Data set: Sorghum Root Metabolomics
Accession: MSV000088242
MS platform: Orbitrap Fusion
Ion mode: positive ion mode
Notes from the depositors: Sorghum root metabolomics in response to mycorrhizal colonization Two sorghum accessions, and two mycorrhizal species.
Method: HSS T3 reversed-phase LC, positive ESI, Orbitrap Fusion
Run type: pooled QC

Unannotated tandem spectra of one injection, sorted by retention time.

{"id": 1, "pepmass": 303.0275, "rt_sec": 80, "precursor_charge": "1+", "peaks": [[162.992, 3], [176.879, 3], [190.005, 5], [190.989, 26], [218.983, 100], [232.015, 3], [233.010, 35]]}

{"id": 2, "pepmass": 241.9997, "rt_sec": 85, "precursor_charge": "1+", "peaks": [[134.999, 11], [153.009, 12], [162.994, 29], [172.979, 2], [190.989, 100], [200.974, 1], [218.984, 90], [231.970, 2]]}

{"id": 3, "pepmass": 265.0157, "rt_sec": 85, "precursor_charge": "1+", "peaks": [[134.999, 9], [153.009, 6], [162.994, 18], [172.978, 3], [190.989, 75], [200.973, 4], [218.984, 100]]}

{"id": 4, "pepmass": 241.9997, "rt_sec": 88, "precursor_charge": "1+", "peaks": [[84.959, 1], [134.998, 11], [153.009, 12], [162.993, 29], [172.978, 2], [190.988, 100], [200.974, 2], [218.983, 91], [231.969, 2]]}

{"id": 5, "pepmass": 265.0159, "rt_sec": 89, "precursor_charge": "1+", "peaks": [[116.988, 1], [134.998, 11], [144.983, 2], [153.009, 4], [162.993, 18], [172.978, 11], [190.988, 74], [200.973, 18], [218.983, 100]]}

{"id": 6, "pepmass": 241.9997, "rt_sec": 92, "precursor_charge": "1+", "peaks": [[84.960, 3], [134.999, 11], [153.009, 13], [162.994, 29], [172.979, 2], [190.989, 100], [200.974, 2], [218.984, 92], [231.970, 1]]}

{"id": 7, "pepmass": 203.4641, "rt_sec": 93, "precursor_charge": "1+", "peaks": [[82.013, 19], [83.014, 2], [84.080, 2], [100.024, 100], [101.025, 13], [118.034, 37], [119.035, 4], [136.996, 2], [144.035, 1], [156.965, 2], [164.991, 5], [174.975, 2], [179.981, 8], [180.983, 2], [192.986, 2], [195.965, 2], [197.991, 8]]}

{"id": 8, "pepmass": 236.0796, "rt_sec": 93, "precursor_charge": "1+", "peaks": [[112.967, 1], [149.011, 26], [162.043, 100], [176.058, 1], [177.066, 19], [236.080, 2]]}

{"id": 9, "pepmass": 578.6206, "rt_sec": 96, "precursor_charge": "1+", "peaks": [[212.842, 100], [214.131, 7], [214.840, 16], [232.881, 5], [344.740, 6], [386.723, 8], [528.652, 6]]}

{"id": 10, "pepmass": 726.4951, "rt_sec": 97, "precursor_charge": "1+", "peaks": [[212.842, 100], [214.840, 20], [231.795, 5], [386.718, 8]]}

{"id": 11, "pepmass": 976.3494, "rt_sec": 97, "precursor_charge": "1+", "peaks": [[212.842, 100], [214.840, 21], [370.747, 34], [371.424, 6], [372.745, 16], [378.677, 6], [386.722, 15], [388.716, 7], [528.652, 30], [530.650, 26], [544.626, 32], [546.624, 15], [702.531, 7], [704.525, 13]]}

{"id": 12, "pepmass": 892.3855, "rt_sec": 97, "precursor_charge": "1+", "peaks": [[122.924, 7], [208.971, 5], [212.842, 49], [214.840, 20], [251.031, 5], [370.742, 5], [386.722, 100], [388.720, 97], [472.683, 8]]}

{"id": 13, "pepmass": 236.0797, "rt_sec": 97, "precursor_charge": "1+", "peaks": [[149.011, 29], [162.043, 100], [176.059, 1], [177.066, 17], [236.080, 2]]}

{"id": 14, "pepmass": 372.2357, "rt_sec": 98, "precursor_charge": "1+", "peaks": [[95.060, 38], [154.133, 100], [175.119, 6], [198.123, 73]]}

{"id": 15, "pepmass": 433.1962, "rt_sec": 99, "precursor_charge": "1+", "peaks": [[90.939, 2], [109.963, 1], [114.121, 2], [133.016, 2], [149.011, 54], [162.042, 10], [177.066, 21], [181.961, 6], [187.096, 2], [192.089, 9], [192.998, 3], [194.996, 3], [210.971, 2], [236.079, 100], [236.107, 3]]}

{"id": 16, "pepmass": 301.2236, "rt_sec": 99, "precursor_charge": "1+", "peaks": [[100.966, 2], [104.106, 100], [113.096, 3], [163.946, 3]]}

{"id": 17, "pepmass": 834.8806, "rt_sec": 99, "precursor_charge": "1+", "peaks": [[111.000, 1], [122.924, 2], [192.998, 15], [207.015, 1], [208.972, 100], [209.975, 3], [210.971, 9], [222.989, 2], [246.928, 3], [247.912, 3], [251.030, 1], [292.933, 2], [326.986, 1], [329.024, 11], [344.961, 1], [344.998, 73], [346.996, 4], [348.971, 3], [363.007, 3], [364.941, 1], [366.979, 2], [378.981, 5], [380.984, 1], [384.989, 1], [400.966, 2], [416.936, 2], [499.035, 3], [515.008, 2]]}

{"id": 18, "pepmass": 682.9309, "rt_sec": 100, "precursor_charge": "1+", "peaks": [[191.946, 2], [192.999, 27], [193.019, 1], [208.972, 100], [210.971, 3], [222.988, 1], [230.954, 3], [246.928, 2], [326.988, 2], [344.998, 72], [346.997, 7], [347.037, 1], [363.008, 5], [384.990, 3], [400.963, 1]]}

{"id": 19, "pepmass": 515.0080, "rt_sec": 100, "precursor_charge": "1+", "peaks": [[177.023, 2], [183.876, 1], [190.962, 2], [191.946, 7], [192.998, 39], [208.972, 100], [210.970, 3], [212.851, 9], [261.927, 1], [326.988, 5], [344.961, 1], [344.998, 75], [346.997, 10], [386.901, 1]]}

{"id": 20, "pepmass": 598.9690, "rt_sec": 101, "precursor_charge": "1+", "peaks": [[167.205, 2], [175.157, 2], [191.946, 3], [192.998, 35], [208.972, 100], [210.970, 7], [220.081, 2], [261.196, 2], [261.927, 3], [263.926, 2], [326.209, 2], [326.989, 2], [344.998, 55], [346.995, 3], [347.036, 2], [363.006, 3], [409.923, 2], [429.287, 2], [499.557, 2]]}

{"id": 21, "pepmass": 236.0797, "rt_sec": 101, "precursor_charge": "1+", "peaks": [[149.011, 30], [155.134, 3], [162.043, 100], [177.066, 18], [233.039, 3]]}

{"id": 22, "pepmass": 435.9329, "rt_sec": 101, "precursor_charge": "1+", "peaks": [[181.961, 18], [191.946, 8], [208.972, 100], [263.928, 7], [268.922, 6], [274.717, 6]]}

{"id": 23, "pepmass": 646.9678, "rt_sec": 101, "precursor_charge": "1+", "peaks": [[113.036, 4], [208.972, 100], [222.988, 58], [269.316, 4], [339.052, 4]]}

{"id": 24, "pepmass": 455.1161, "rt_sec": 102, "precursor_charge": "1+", "peaks": [[112.895, 100], [139.153, 2], [200.091, 2], [455.117, 11]]}

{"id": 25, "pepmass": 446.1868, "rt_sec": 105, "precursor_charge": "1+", "peaks": [[86.060, 15], [87.044, 37], [104.070, 100], [152.057, 1]]}

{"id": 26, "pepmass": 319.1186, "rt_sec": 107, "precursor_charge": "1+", "peaks": [[86.096, 1], [104.106, 39], [136.061, 19], [184.064, 100]]}

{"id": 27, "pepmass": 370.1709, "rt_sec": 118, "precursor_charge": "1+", "peaks": [[86.096, 100], [93.514, 4], [102.560, 4], [132.101, 60], [173.504, 15], [179.814, 4]]}

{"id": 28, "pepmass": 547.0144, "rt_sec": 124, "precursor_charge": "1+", "peaks": [[163.018, 9], [173.002, 12], [216.992, 30], [232.177, 5], [235.002, 33], [239.013, 22], [257.023, 16], [262.173, 5], [264.992, 7], [267.008, 23], [283.003, 40], [292.987, 15], [301.012, 16], [310.997, 81], [329.009, 42], [336.977, 38], [354.988, 91], [372.998, 100], [395.660, 6], [399.765, 6], [452.517, 5]]}

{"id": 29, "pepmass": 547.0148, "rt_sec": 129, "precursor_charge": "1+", "peaks": [[97.007, 3], [163.018, 7], [173.002, 5], [191.012, 6], [211.017, 3], [216.992, 35], [235.002, 34], [239.013, 23], [253.011, 3], [257.024, 12], [264.993, 11], [267.008, 23], [283.003, 37], [285.019, 7], [292.988, 14], [301.013, 18], [310.998, 90], [329.009, 46], [336.977, 43], [354.988, 90], [355.035, 6], [372.999, 100]]}

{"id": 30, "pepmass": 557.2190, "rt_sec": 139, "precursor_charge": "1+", "peaks": [[87.055, 14], [133.060, 100], [170.806, 4], [178.977, 4], [183.194, 4], [262.191, 5], [430.652, 5]]}

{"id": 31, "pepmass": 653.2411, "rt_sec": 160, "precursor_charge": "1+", "peaks": [[136.061, 100], [152.056, 10], [178.012, 3], [268.104, 25]]}

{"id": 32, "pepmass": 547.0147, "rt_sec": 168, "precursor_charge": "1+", "peaks": [[150.092, 3], [163.018, 7], [173.003, 6], [191.013, 6], [216.992, 30], [232.977, 3], [235.003, 32], [239.013, 21], [257.023, 9], [264.991, 10], [267.008, 30], [283.003, 39], [285.020, 8], [292.988, 13], [301.014, 16], [310.998, 97], [329.009, 38], [336.977, 40], [354.988, 100], [372.999, 91], [508.437, 5]]}

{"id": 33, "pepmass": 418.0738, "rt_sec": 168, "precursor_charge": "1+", "peaks": [[85.028, 2], [95.049, 2], [141.018, 2], [165.054, 4], [169.013, 4], [183.064, 3], [187.105, 2], [193.049, 8], [211.060, 12], [221.045, 8], [239.055, 100], [246.937, 2], [257.066, 11], [319.091, 3]]}

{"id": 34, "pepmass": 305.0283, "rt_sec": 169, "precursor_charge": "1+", "peaks": [[117.855, 1], [129.018, 1], [144.081, 6], [147.067, 1], [150.055, 11], [156.080, 3], [160.076, 11], [162.091, 4], [163.062, 2], [168.066, 2], [172.076, 8], [173.084, 3], [174.091, 94], [175.063, 3], [176.071, 3], [188.071, 12], [189.078, 2], [190.086, 44], [200.071, 11], [204.065, 3], [216.066, 47], [218.081, 63], [218.106, 1], [219.174, 1], [232.061, 3], [234.076, 19], [244.061, 2], [260.056, 3], [262.071, 100]]}

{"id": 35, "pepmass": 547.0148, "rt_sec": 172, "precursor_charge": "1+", "peaks": [[118.843, 4], [139.002, 4], [163.017, 5], [173.003, 6], [216.992, 17], [226.152, 4], [235.003, 20], [239.013, 18], [248.997, 4], [253.015, 4], [257.024, 10], [267.007, 16], [283.003, 28], [285.023, 7], [292.986, 9], [301.013, 14], [310.998, 61], [329.009, 36], [336.977, 24], [350.099, 4], [354.988, 51], [372.998, 100], [435.195, 4]]}

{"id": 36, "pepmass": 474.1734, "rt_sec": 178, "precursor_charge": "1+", "peaks": [[96.316, 6], [148.496, 6], [148.518, 12], [165.008, 6], [173.502, 12], [173.519, 11], [188.220, 5], [345.130, 100]]}

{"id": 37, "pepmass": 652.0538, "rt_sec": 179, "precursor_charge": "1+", "peaks": [[194.785, 5], [202.107, 13], [260.008, 7], [291.042, 6], [314.055, 11], [344.069, 13], [354.049, 6], [362.077, 51], [370.451, 7], [372.060, 10], [401.062, 7], [403.093, 21], [419.075, 10], [444.118, 7], [456.120, 22], [474.130, 31], [492.140, 100], [532.149, 5]]}

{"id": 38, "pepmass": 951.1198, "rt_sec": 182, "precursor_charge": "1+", "peaks": [[202.106, 2], [228.952, 2], [314.059, 3], [344.066, 4], [362.076, 19], [403.092, 6], [456.117, 3], [474.129, 16], [492.056, 4], [492.139, 100], [780.980, 3]]}

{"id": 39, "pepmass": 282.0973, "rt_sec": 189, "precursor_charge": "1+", "peaks": [[92.923, 3], [107.049, 5], [122.060, 5], [133.064, 5], [134.097, 4], [145.064, 8], [147.044, 3], [149.059, 10], [150.077, 100], [157.066, 4], [161.023, 3], [161.059, 5], [162.910, 3], [173.060, 10], [177.054, 9], [177.967, 3], [178.050, 8], [201.055, 8], [204.066, 10], [205.049, 5], [219.065, 4], [223.023, 3], [246.074, 4]]}

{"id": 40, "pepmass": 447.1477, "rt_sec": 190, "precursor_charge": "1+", "peaks": [[109.470, 3], [173.504, 13], [175.631, 3], [315.105, 12], [447.147, 100]]}
